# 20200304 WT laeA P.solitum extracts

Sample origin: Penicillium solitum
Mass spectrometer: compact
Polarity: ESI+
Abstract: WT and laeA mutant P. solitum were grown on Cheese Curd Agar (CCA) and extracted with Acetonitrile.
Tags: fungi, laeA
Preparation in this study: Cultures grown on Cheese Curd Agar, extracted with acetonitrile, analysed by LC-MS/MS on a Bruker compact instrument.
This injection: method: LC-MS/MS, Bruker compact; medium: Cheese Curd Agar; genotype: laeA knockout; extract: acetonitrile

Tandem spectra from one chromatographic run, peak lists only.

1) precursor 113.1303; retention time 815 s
97.009 71
98.959 54
99.948 49
100.959 100
101.950 46
102.944 41
102.971 27
103.942 17
104.960 24
106.943 22
108.944 17

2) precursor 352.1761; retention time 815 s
131.000 48
140.996 45
143.000 47
153.022 34
155.010 34
157.015 53
167.012 45
167.035 44
170.997 58
174.991 63
181.051 33
184.985 51
185.011 100
187.004 45
189.004 48
199.003 74
199.031 52
203.019 35

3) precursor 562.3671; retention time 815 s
170.007 17
173.997 20
212.051 16
224.046 20
237.060 23
238.067 68
240.077 14
251.073 35
252.081 40
255.067 21
265.090 15
269.084 28
282.280 19
306.136 18
308.144 100
309.149 31
326.165 19
327.162 15

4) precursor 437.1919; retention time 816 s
140.067 5
141.958 8
170.000 7
196.074 5
196.970 5
224.049 6
237.067 6
238.078 7
239.063 5
251.074 8
252.081 14
253.087 5
287.085 7
292.732 5
306.142 6
308.140 7
309.143 6
437.196 100

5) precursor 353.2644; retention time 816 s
131.000 78
132.996 44
142.997 85
152.995 69
153.021 46
154.993 46
157.014 47
167.014 50
167.038 45
169.007 50
170.995 78
174.989 99
185.007 100
187.004 47
189.007 81
191.005 37
199.004 49
199.026 61

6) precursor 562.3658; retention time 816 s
95.085 17
173.995 23
237.057 24
238.065 72
239.068 14
247.244 25
251.073 27
252.081 49
265.089 16
265.258 17
269.093 19
270.091 22
282.279 100
283.274 17
306.130 20
308.147 76
309.155 29
327.162 14

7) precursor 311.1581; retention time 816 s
107.083 9
109.100 8
131.001 7
132.997 6
133.104 8
135.046 70
141.005 6
142.091 6
143.013 7
146.073 9
153.000 8
161.097 100
162.098 11
176.991 7
177.055 6
183.009 9
268.264 10
296.974 6

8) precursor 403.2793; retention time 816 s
95.087 15
109.102 88
115.956 11
127.112 68
128.115 11
149.022 100
162.148 8
163.035 8
210.972 10
245.028 8
283.263 44
284.261 12
289.101 10
311.299 12
336.262 12
353.400 14
365.405 8
401.296 8

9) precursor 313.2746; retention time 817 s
95.082 10
97.100 12
99.046 9
109.099 9
124.092 9
125.098 10
131.000 12
135.045 77
140.995 13
159.013 11
160.972 9
161.096 100
162.091 14
170.997 9
177.052 10
202.052 10
207.026 10
226.044 12

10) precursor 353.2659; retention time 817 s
131.000 85
139.006 33
140.992 35
143.002 57
144.995 37
152.998 35
153.018 46
167.008 43
167.039 50
170.995 85
172.990 70
174.989 70
181.027 46
183.045 36
185.009 100
189.006 65
199.004 41
199.020 53

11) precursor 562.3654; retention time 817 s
95.088 6
109.101 9
111.116 7
114.093 9
135.115 6
142.122 8
149.130 6
184.171 6
238.065 15
247.242 24
248.248 6
251.071 6
252.078 8
265.254 19
282.280 100
283.283 14
306.128 6
308.142 7

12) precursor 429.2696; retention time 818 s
95.084 7
109.101 19
127.110 6
167.105 74
168.111 15
171.004 16
172.006 7
185.113 9
189.017 58
190.026 6
301.142 44
302.141 10
311.306 22
315.120 100
317.137 16
318.145 6
427.245 60
429.265 22

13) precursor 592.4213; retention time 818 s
170.016 47
172.009 44
184.029 100
185.012 56
185.040 44
188.021 56
189.002 45
190.013 38
198.044 64
198.998 42
213.035 38
308.745 58
309.131 55
309.236 75
309.740 44
311.151 76
589.424 45
590.429 56

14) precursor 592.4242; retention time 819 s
170.011 18
170.993 14
184.025 28
188.021 18
189.008 17
195.067 19
198.040 14
199.019 13
308.741 52
309.133 15
309.238 100
309.745 43
310.237 14
311.151 13
338.198 15
339.211 42
341.200 13
354.211 18

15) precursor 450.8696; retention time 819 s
123.119 5
133.086 5
155.022 4
166.105 4
170.150 5
186.124 4
247.237 5
282.278 9
308.739 39
309.238 34
309.741 26
310.243 9
318.234 5
325.249 8
339.208 10
341.215 6
449.292 100
449.363 51

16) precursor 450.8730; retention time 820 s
198.044 8
282.276 10
302.249 8
308.231 10
308.256 7
308.740 64
308.776 15
309.241 53
309.740 26
310.244 7
339.205 27
339.236 11
340.211 12
340.239 9
341.202 10
354.214 9
449.289 100
449.361 66

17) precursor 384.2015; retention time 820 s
121.065 48
150.988 35
154.989 38
156.003 38
158.995 40
167.032 56
170.015 53
171.009 45
172.013 43
174.002 69
182.027 45
183.999 88
184.026 100
186.031 54
188.025 34
336.214 52
353.209 36
354.217 56

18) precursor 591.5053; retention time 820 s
170.007 11
282.283 19
308.248 17
308.737 36
309.240 100
309.737 37
310.243 10
311.149 26
313.157 11
327.163 14
329.168 10
338.199 42
339.209 26
340.191 16
341.198 13
449.374 19
449.874 28
589.434 35

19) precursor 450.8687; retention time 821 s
126.092 6
139.075 4
155.108 5
238.219 3
265.257 5
304.278 3
308.240 11
308.738 21
309.237 32
309.738 16
309.772 4
310.251 4
318.293 5
320.264 4
339.207 9
341.212 4
449.291 100
449.359 60

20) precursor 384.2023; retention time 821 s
152.972 53
153.997 49
157.014 44
158.004 48
161.009 46
170.015 42
170.026 49
172.004 61
174.013 74
183.042 58
183.999 59
184.026 100
186.026 80
200.016 58
223.086 43
334.176 54
352.191 71
354.218 65

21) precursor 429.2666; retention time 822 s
139.114 16
167.104 79
169.117 21
171.001 27
172.011 16
176.000 28
189.018 100
301.137 68
302.145 20
311.298 47
312.297 17
315.120 95
316.126 19
317.136 76
318.135 20
427.248 94
427.287 34
429.264 78

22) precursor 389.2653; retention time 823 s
95.087 8
121.099 15
121.969 10
149.023 100
167.030 8
169.180 9
181.038 12
197.988 9
207.026 10
222.072 8
223.062 13
248.081 9
256.268 9
257.056 10
263.259 10
308.153 11
370.306 8
387.295 19

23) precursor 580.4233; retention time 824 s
127.988 14
129.971 25
170.018 23
174.000 17
181.052 23
184.026 100
185.021 14
188.020 37
190.039 17
198.019 27
198.037 32
200.014 22
202.031 21
240.090 23
283.269 15
296.150 29
297.161 30
578.429 15

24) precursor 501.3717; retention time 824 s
143.016 4
169.059 4
174.130 6
189.007 6
222.144 4
246.969 3
255.086 3
313.098 4
318.236 4
336.988 3
425.232 3
426.239 7
458.187 3
481.227 3
482.224 3
499.346 4
499.378 5
501.374 100

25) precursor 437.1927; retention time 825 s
140.068 4
141.960 8
163.069 5
174.001 4
177.129 5
182.054 5
198.037 5
224.082 7
229.857 8
260.092 5
281.709 5
299.125 5
303.125 14
308.141 5
313.287 6
325.173 7
333.315 5
437.196 100

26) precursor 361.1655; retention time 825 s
95.083 37
185.010 34
201.013 23
203.023 48
211.029 52
213.022 29
221.019 24
223.025 44
231.034 22
239.242 25
241.033 42
243.021 38
249.042 32
257.244 26
313.282 60
314.271 26
359.164 66
359.237 100

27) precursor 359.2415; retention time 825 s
95.087 71
109.101 34
148.975 31
164.987 37
166.984 32
176.998 29
184.992 37
233.034 50
241.024 43
243.030 29
310.171 44
311.175 43
313.274 100
314.203 28
318.241 27
329.177 46
357.278 28
359.236 55

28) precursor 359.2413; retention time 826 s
95.086 87
109.102 82
148.978 35
164.988 37
208.994 47
238.026 42
239.025 48
239.252 38
241.022 57
310.173 38
311.167 61
313.166 31
313.270 100
315.173 34
328.176 82
331.176 36
333.183 38
346.191 36

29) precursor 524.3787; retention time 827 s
95.087 20
109.102 18
239.237 100
240.128 31
240.242 22
241.022 18
241.124 19
313.274 96
314.279 31
357.746 26
359.243 30
387.205 18
402.224 21
403.220 26
405.217 28
461.245 20
479.248 40
481.246 25

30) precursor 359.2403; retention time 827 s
95.085 100
109.103 45
123.121 35
164.988 35
173.013 27
189.003 36
208.998 35
221.011 26
233.023 32
238.030 38
241.025 76
310.166 33
313.272 82
313.338 31
314.288 35
318.237 48
328.179 84
329.178 35

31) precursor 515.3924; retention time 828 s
231.138 3
238.105 3
240.153 4
256.262 2
313.271 2
350.256 100
350.755 32
350.814 4
351.266 5
351.755 3
352.255 2
359.265 2
366.262 3
366.784 3
387.270 3
513.309 2
513.539 4
515.387 5

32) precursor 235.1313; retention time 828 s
95.086 32
115.965 48
126.969 38
127.968 29
145.983 46
146.975 30
148.974 60
157.978 67
158.981 29
160.980 36
163.986 100
164.982 79
166.981 55
168.983 32
187.007 44
187.999 71
190.001 89
191.998 27

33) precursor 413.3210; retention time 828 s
119.086 100
127.108 46
137.075 28
143.104 30
149.030 35
155.025 43
158.012 40
159.991 30
166.009 30
173.040 28
184.025 45
188.019 36
217.096 27
331.212 42
335.217 31
353.206 28
354.207 42
372.172 40

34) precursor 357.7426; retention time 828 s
95.085 100
97.101 33
109.102 53
121.102 25
187.004 21
238.025 28
247.247 24
265.251 37
266.255 28
282.276 28
310.165 22
313.275 38
314.293 24
318.237 35
339.286 25
346.188 39
347.195 29
355.281 33

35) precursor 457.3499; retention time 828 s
102.070 4
143.891 4
183.019 3
200.202 3
228.233 3
245.045 3
256.262 3
259.065 4
313.201 5
313.299 3
331.213 5
339.311 3
359.758 3
383.209 4
397.278 3
455.047 3
455.328 5
457.350 100

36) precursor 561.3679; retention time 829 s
127.113 56
170.161 4
233.029 3
247.052 3
247.245 7
265.250 10
282.279 100
283.282 14
313.278 4
384.209 5
385.203 3
387.200 5
387.223 5
388.205 3
389.199 5
417.233 3
427.243 3
509.219 4

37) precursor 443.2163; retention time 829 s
141.099 14
145.008 13
163.073 39
165.090 18
166.077 18
181.084 87
189.013 35
199.095 15
205.988 15
212.046 18
236.084 17
301.157 21
301.207 14
329.107 100
331.097 14
343.197 17
441.228 94
441.277 14

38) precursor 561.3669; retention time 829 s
111.118 3
114.090 4
127.111 36
128.114 3
247.241 9
263.235 4
265.255 16
266.253 3
280.260 5
282.279 100
283.280 14
313.292 3
384.210 4
385.226 3
386.226 3
387.214 4
427.248 6
515.374 3

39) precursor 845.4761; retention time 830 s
301.145 14
302.144 3
427.247 100
428.249 26
429.257 4
441.222 9
442.229 4
443.222 14
444.226 2

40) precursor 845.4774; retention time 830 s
301.142 15
302.149 2
427.246 100
428.250 28
429.257 3
441.228 14
442.227 2
443.220 9
444.227 3

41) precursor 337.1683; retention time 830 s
131.000 54
140.995 58
143.000 100
152.996 53
153.019 36
164.997 39
167.007 56
167.035 34
169.017 52
170.999 77
174.987 66
181.023 53
184.992 62
189.006 48
191.005 41
193.049 30
197.005 29
199.003 56

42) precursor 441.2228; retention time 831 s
95.084 5
100.956 6
116.056 6
141.092 8
155.997 7
163.074 22
181.085 68
182.092 6
189.016 32
190.029 6
262.064 6
280.990 7
301.141 23
315.117 6
329.105 100
330.108 20
331.123 9
441.225 65

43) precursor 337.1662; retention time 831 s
131.000 68
132.995 46
140.994 56
143.000 47
155.000 49
164.997 51
165.024 61
167.008 71
167.036 49
169.016 76
170.996 100
174.989 52
176.985 45
184.986 76
185.010 74
189.008 70
199.000 70
199.027 45

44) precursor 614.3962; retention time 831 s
224.050 12
238.066 21
252.080 11
277.087 25
278.099 21
291.104 10
295.098 19
309.113 8
318.241 29
320.256 7
332.157 21
333.152 7
334.165 100
334.234 12
335.168 46
336.169 11
337.170 11
352.173 13

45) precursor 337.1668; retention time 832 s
131.002 73
140.988 100
143.000 100
152.994 75
153.019 51
154.997 70
157.015 47
165.021 59
167.007 51
169.014 77
170.997 71
174.989 86
179.011 39
181.031 54
184.989 76
185.007 86
189.009 86
199.002 69

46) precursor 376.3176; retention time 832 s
157.012 14
167.035 18
169.002 17
170.993 23
175.015 15
177.043 14
189.003 22
199.031 19
201.003 14
229.073 17
333.154 27
334.171 100
335.168 67
336.169 24
336.199 13
351.163 16
352.187 17
376.322 23

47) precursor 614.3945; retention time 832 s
185.008 7
224.046 13
236.048 9
237.066 8
238.062 14
275.076 7
277.090 23
278.097 20
291.100 9
295.098 24
296.117 10
318.242 30
320.261 11
332.150 17
333.150 9
334.161 100
335.166 48
352.176 12

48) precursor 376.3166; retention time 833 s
169.012 15
170.995 30
183.033 16
184.987 17
189.005 32
199.012 18
201.001 15
211.024 16
223.041 16
237.066 17
331.139 19
333.153 25
333.191 16
334.176 100
335.173 61
335.210 19
336.179 20
352.180 31

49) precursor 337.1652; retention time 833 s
128.983 58
131.001 70
132.995 60
140.993 100
142.998 77
152.990 44
154.994 39
164.994 44
167.010 81
167.032 44
168.979 44
169.013 80
170.994 76
174.990 58
184.987 73
185.009 87
189.011 42
199.000 83

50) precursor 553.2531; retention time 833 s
109.099 3
142.123 3
165.167 3
241.257 3
270.278 10
270.332 3
271.279 5
272.114 3
282.294 3
419.184 3
419.232 4
419.305 4
466.267 3
550.628 32
551.312 3
551.364 8
551.633 28
553.257 100

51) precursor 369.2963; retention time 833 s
95.091 17
123.114 16
128.018 15
174.025 14
174.987 14
187.065 13
193.049 14
204.110 14
209.097 13
281.126 13
283.264 25
324.326 100
325.333 27
327.085 14
328.999 15
332.200 14
366.375 14
369.299 43

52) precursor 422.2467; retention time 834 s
119.086 100
120.089 12
127.113 21
128.997 3
142.995 2
149.025 5
171.141 4
172.144 2
181.012 6
188.016 3
195.071 2
211.025 2
304.172 9
305.169 2
367.159 2
406.218 2
420.266 2
420.342 3

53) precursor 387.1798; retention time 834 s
121.968 9
140.982 9
150.982 12
153.023 9
156.988 10
164.995 10
167.014 8
169.016 10
174.988 11
176.992 12
177.019 10
181.011 10
184.989 11
185.009 12
189.025 10
205.016 11
211.032 10
385.295 100

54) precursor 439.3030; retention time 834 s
112.075 6
136.076 7
155.002 6
171.002 8
181.088 7
182.082 8
198.997 8
238.059 6
256.049 6
268.939 6
277.166 7
303.125 7
304.981 10
313.143 6
329.095 9
329.135 9
437.194 100
439.297 9

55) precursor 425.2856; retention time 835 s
113.968 7
119.086 40
120.087 20
125.102 6
127.113 58
128.116 11
141.959 7
149.020 7
167.104 25
169.999 10
171.006 32
181.012 8
184.022 7
189.016 96
190.016 10
301.144 100
302.158 25
315.119 67

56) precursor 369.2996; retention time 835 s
109.121 3
111.082 3
111.116 3
120.089 3
128.151 4
135.116 3
139.077 3
159.106 3
210.187 3
264.284 3
282.268 5
285.298 3
299.086 3
324.325 25
324.381 4
325.330 6
347.248 3
369.298 100

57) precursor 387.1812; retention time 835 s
109.101 6
116.058 12
143.001 8
150.979 6
151.012 8
156.978 6
168.976 8
177.001 6
187.011 8
189.010 9
198.999 8
199.035 8
201.939 8
205.001 6
207.030 10
231.019 8
310.364 7
385.296 100

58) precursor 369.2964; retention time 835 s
97.101 1
105.048 1
114.103 2
121.099 1
123.121 1
140.995 1
148.984 2
155.986 1
157.104 2
205.013 1
220.079 1
235.211 2
238.070 1
283.271 1
324.328 11
325.325 2
367.221 1
369.299 100

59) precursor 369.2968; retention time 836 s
111.116 1
125.100 1
149.016 1
185.017 1
197.053 1
199.993 1
232.208 1
283.283 1
324.324 4
325.326 2
325.359 1
337.195 1
355.238 1
369.300 100

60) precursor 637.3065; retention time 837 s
135.124 6
247.235 7
282.279 27
283.268 11
337.024 23
337.064 7
353.267 8
393.087 40
394.098 9
469.115 10
525.176 34
526.195 10
581.246 100
582.246 28
583.240 8
634.454 17
635.478 6
637.314 13

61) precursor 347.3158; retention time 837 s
95.084 6
125.871 3
132.079 10
132.095 5
133.086 5
145.087 4
146.064 3
152.988 3
159.107 3
163.041 3
167.041 4
174.128 100
175.131 19
216.886 3
217.181 4
243.125 3
257.126 4
314.189 4

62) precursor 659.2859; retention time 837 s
185.125 3
294.068 3
301.146 3
303.250 4
304.262 13
305.262 4
306.239 3
330.982 3
335.160 3
369.294 3
377.308 3
379.282 100
380.283 25
381.294 5
395.272 5
524.142 3
657.510 3
659.292 50

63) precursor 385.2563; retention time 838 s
95.086 80
97.102 61
121.099 34
135.118 56
149.024 42
149.129 53
231.018 46
238.027 33
245.035 46
247.242 34
259.039 34
265.254 62
336.184 67
337.175 66
339.291 49
354.194 100
355.193 48
383.273 80

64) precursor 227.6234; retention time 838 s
95.089 66
98.964 32
109.103 51
115.964 37
116.972 50
117.980 100
119.976 56
127.978 61
128.962 39
129.971 32
136.950 39
143.962 50
143.986 31
145.977 44
147.961 31
163.994 62
166.986 37
189.996 31

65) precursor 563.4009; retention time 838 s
121.101 11
135.115 12
247.244 30
265.253 100
266.253 20
282.280 47
283.284 10
339.290 44
340.288 11
383.763 15
384.262 10
385.265 12
410.223 25
411.219 17
413.222 88
414.221 26
415.218 35
561.392 31

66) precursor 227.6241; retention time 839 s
95.085 60
101.957 40
115.975 37
116.105 48
116.978 60
117.997 51
118.982 37
119.950 36
126.966 42
127.976 92
135.120 55
135.968 73
145.976 61
150.969 38
158.021 36
163.987 50
164.985 100
166.983 67

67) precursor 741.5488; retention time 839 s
247.244 15
253.134 9
265.253 76
266.255 13
339.292 34
357.299 20
383.761 31
384.263 18
385.261 100
385.761 51
386.257 40
386.757 26
387.255 8
410.225 11
411.220 18
413.220 72
414.224 23
415.218 30

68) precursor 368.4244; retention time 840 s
95.087 1
97.100 1
109.102 1
128.142 1
147.020 1
160.995 1
176.989 1
177.160 1
197.054 1
221.074 1
276.061 1
293.277 1
324.330 6
324.393 1
325.327 2
335.214 1
338.234 1
368.425 100

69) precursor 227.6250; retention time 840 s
95.085 77
95.097 39
96.960 38
99.969 73
102.092 81
107.083 47
109.098 73
116.969 79
117.979 76
118.969 37
119.973 79
127.977 68
129.980 78
131.971 40
134.977 48
145.980 67
163.984 90
166.990 100

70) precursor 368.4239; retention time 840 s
97.066 1
116.988 1
123.115 1
139.111 1
151.996 1
157.987 1
177.165 1
184.167 1
186.008 1
199.027 1
217.037 1
225.092 1
307.233 1
324.326 3
325.335 2
366.247 1
368.425 100

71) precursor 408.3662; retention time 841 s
97.061 8
105.064 11
109.102 16
133.090 22
135.120 8
138.024 13
140.996 8
149.023 100
150.024 34
160.965 8
166.013 13
172.008 11
222.953 9
249.082 8
293.135 9
294.133 8
406.269 47
406.329 14

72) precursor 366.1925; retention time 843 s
130.999 43
140.993 55
142.995 41
167.009 44
167.037 38
169.016 60
170.993 66
172.992 52
174.987 44
181.053 47
184.986 100
185.013 78
189.003 68
191.005 42
198.999 65
199.026 64
201.023 33
324.329 95

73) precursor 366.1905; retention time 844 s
131.000 82
142.997 70
152.996 62
167.034 47
170.997 71
174.988 71
184.983 60
185.010 100
186.987 39
189.003 62
191.022 46
198.999 52
199.024 75
202.076 38
203.025 42
209.077 39
324.327 79
324.360 39

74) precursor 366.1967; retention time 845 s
126.966 31
145.012 41
155.003 73
157.013 33
167.020 39
170.992 56
172.987 35
174.995 46
181.049 41
185.017 52
187.005 30
189.004 35
199.005 52
199.026 48
201.024 36
203.024 34
324.333 100
325.275 35
